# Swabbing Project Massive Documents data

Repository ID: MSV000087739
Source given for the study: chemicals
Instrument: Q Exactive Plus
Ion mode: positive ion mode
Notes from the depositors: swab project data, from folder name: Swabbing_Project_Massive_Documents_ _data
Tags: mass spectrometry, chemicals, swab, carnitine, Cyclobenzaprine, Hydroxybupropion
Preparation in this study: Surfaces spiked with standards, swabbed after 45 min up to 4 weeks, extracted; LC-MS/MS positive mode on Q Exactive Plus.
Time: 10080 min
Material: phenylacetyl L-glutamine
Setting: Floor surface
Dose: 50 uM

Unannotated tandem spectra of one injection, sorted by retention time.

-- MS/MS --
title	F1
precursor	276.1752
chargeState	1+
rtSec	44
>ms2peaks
{60.045, 32}|{69.034, 35}|{76.076, 31}|{90.055, 80}|{93.071, 35}|{95.087, 33}|
{99.044, 49}|{109.065, 39}|{135.080, 33}|{139.076, 38}|{146.149, 33}|{177.091, 45}|
{205.086, 40}|{223.097, 38}|{241.107, 100}

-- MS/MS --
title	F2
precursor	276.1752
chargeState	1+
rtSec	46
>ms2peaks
{69.034, 29}|{76.077, 50}|{79.055, 43}|{90.055, 100}|{93.071, 42}|{99.044, 72}|
{123.081, 30}|{135.081, 34}|{218.108, 32}|{223.098, 57}|{241.107, 77}

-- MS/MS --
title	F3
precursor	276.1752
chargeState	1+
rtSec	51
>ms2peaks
{56.966, 32}|{56.987, 37}|{60.045, 41}|{76.077, 37}|{81.034, 41}|{90.056, 100}|
{93.070, 49}|{95.050, 59}|{97.065, 34}|{99.045, 55}|{107.085, 30}|{109.066, 44}|
{181.087, 37}|{218.108, 48}|{223.096, 78}|{241.107, 68}|{259.115, 44}

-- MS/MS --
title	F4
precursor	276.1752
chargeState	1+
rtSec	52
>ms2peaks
{52.018, 33}|{55.018, 34}|{75.022, 35}|{80.050, 45}|{81.034, 50}|{90.056, 87}|
{90.969, 38}|{95.050, 80}|{107.086, 49}|{135.080, 50}|{185.201, 36}|{241.108, 100}

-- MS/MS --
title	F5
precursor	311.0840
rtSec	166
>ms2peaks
{67.055, 55}|{69.034, 69}|{71.050, 47}|{79.055, 39}|{81.070, 79}|{91.055, 46}|
{93.070, 71}|{95.050, 71}|{95.086, 67}|{97.065, 44}|{99.045, 78}|{105.070, 53}|
{107.086, 67}|{109.065, 64}|{109.102, 46}|{116.062, 70}|{117.070, 81}|{119.086, 46}|
{121.101, 45}|{123.044, 68}|{123.081, 59}|{125.060, 61}|{125.096, 100}|{127.112, 37}|
{135.081, 38}|{137.060, 69}|{151.039, 52}|{181.050, 47}|{209.117, 52}|{211.076, 50}|
{225.055, 46}|{241.086, 45}|{275.165, 38}|{293.117, 41}|{293.176, 42}|{293.211, 38}

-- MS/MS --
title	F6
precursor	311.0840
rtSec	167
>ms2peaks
{67.055, 54}|{69.034, 47}|{71.050, 37}|{81.070, 73}|{91.055, 40}|{93.070, 56}|
{95.050, 61}|{95.086, 55}|{97.065, 42}|{99.044, 61}|{105.070, 43}|{107.050, 38}|
{107.086, 57}|{109.029, 40}|{109.065, 55}|{109.101, 35}|{116.062, 87}|{117.070, 100}|
{119.085, 35}|{123.044, 78}|{123.081, 42}|{125.060, 42}|{125.096, 79}|{137.060, 54}|
{141.070, 46}|{142.078, 40}|{151.039, 64}|{209.117, 38}|{211.076, 35}|{225.055, 65}|
{225.091, 39}|{241.086, 58}|{269.117, 51}|{275.165, 32}|{293.114, 70}|{293.175, 37}

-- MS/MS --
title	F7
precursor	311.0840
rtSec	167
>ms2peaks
{67.055, 49}|{69.034, 57}|{71.050, 35}|{79.055, 32}|{81.071, 60}|{91.055, 39}|
{93.070, 53}|{95.050, 72}|{95.086, 50}|{97.065, 36}|{99.045, 60}|{105.070, 37}|
{107.050, 41}|{107.086, 61}|{109.029, 32}|{109.065, 56}|{116.062, 97}|{117.070, 100}|
{119.086, 35}|{123.044, 85}|{123.081, 54}|{125.060, 46}|{125.096, 74}|{137.060, 37}|
{141.070, 38}|{142.078, 40}|{151.039, 83}|{209.117, 43}|{225.055, 70}|{225.091, 37}|
{241.086, 79}|{267.099, 31}|{269.118, 57}|{275.164, 35}|{293.114, 74}|{293.175, 40}

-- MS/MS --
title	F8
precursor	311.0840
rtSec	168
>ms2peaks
{67.055, 41}|{69.034, 55}|{71.050, 46}|{81.070, 67}|{91.055, 44}|{93.070, 54}|
{95.050, 64}|{95.086, 54}|{97.065, 37}|{99.045, 69}|{99.081, 37}|{105.070, 48}|
{107.050, 47}|{107.086, 54}|{109.029, 37}|{109.065, 64}|{116.062, 85}|{117.070, 100}|
{119.086, 45}|{123.044, 84}|{123.081, 66}|{125.060, 49}|{125.096, 81}|{133.101, 35}|
{137.060, 34}|{141.070, 38}|{142.078, 32}|{149.096, 32}|{151.039, 68}|{209.117, 37}|
{225.055, 55}|{241.086, 54}|{269.118, 49}|{275.200, 39}|{293.114, 62}|{293.175, 38}

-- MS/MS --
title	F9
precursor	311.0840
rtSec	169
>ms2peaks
{67.055, 46}|{69.034, 71}|{71.050, 54}|{79.055, 38}|{81.070, 70}|{91.055, 43}|
{93.070, 72}|{95.050, 71}|{95.086, 62}|{97.065, 54}|{99.045, 76}|{105.070, 49}|
{107.086, 70}|{109.065, 66}|{109.102, 42}|{111.081, 38}|{116.062, 45}|{117.070, 56}|
{119.086, 44}|{123.044, 49}|{123.081, 100}|{125.060, 48}|{125.096, 91}|{127.112, 53}|
{135.081, 37}|{147.117, 36}|{149.096, 46}|{151.039, 58}|{155.106, 35}|{189.128, 57}|
{209.117, 42}|{241.086, 36}|{275.165, 40}|{275.201, 69}|{293.175, 48}|{293.211, 36}

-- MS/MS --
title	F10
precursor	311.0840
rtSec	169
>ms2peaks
{67.055, 43}|{69.034, 74}|{71.050, 60}|{79.055, 33}|{81.071, 69}|{85.065, 32}|
{93.070, 78}|{95.050, 57}|{95.086, 79}|{97.065, 40}|{99.045, 96}|{99.081, 38}|
{105.070, 47}|{107.086, 78}|{109.065, 64}|{109.102, 42}|{111.081, 34}|{119.086, 62}|
{121.102, 40}|{123.044, 38}|{123.081, 92}|{125.060, 49}|{125.096, 100}|{127.112, 42}|
{133.101, 35}|{135.081, 37}|{145.101, 33}|{149.096, 46}|{151.039, 34}|{155.107, 38}|
{165.128, 33}|{189.128, 69}|{225.113, 33}|{275.201, 94}|{293.175, 53}|{293.211, 50}

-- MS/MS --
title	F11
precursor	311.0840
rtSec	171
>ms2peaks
{67.055, 38}|{69.034, 75}|{71.050, 53}|{79.055, 41}|{81.070, 81}|{83.050, 39}|
{93.070, 82}|{95.050, 51}|{95.086, 72}|{97.065, 50}|{99.044, 95}|{99.081, 35}|
{105.070, 43}|{107.086, 82}|{109.065, 65}|{111.081, 35}|{119.086, 56}|{121.101, 46}|
{123.081, 91}|{125.060, 44}|{125.096, 100}|{127.075, 34}|{127.112, 42}|{133.101, 34}|
{135.081, 43}|{149.096, 58}|{155.107, 46}|{165.127, 42}|{189.128, 65}|{209.117, 44}|
{247.026, 48}|{275.165, 39}|{275.201, 77}|{293.138, 70}|{293.175, 46}|{293.212, 36}

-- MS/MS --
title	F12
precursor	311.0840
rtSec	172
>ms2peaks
{67.055, 33}|{69.034, 69}|{71.050, 53}|{79.055, 35}|{81.071, 63}|{91.055, 39}|
{93.070, 69}|{95.050, 55}|{95.086, 67}|{97.065, 49}|{99.044, 97}|{99.081, 39}|
{105.070, 58}|{107.086, 75}|{109.065, 54}|{109.101, 37}|{111.081, 33}|{119.086, 62}|
{121.065, 37}|{123.081, 74}|{125.060, 46}|{125.096, 100}|{127.112, 34}|{135.081, 41}|
{145.101, 38}|{149.096, 56}|{155.107, 37}|{165.127, 36}|{189.128, 45}|{209.117, 41}|
{247.026, 33}|{275.165, 39}|{275.198, 45}|{293.138, 99}|{293.176, 56}|{293.212, 42}
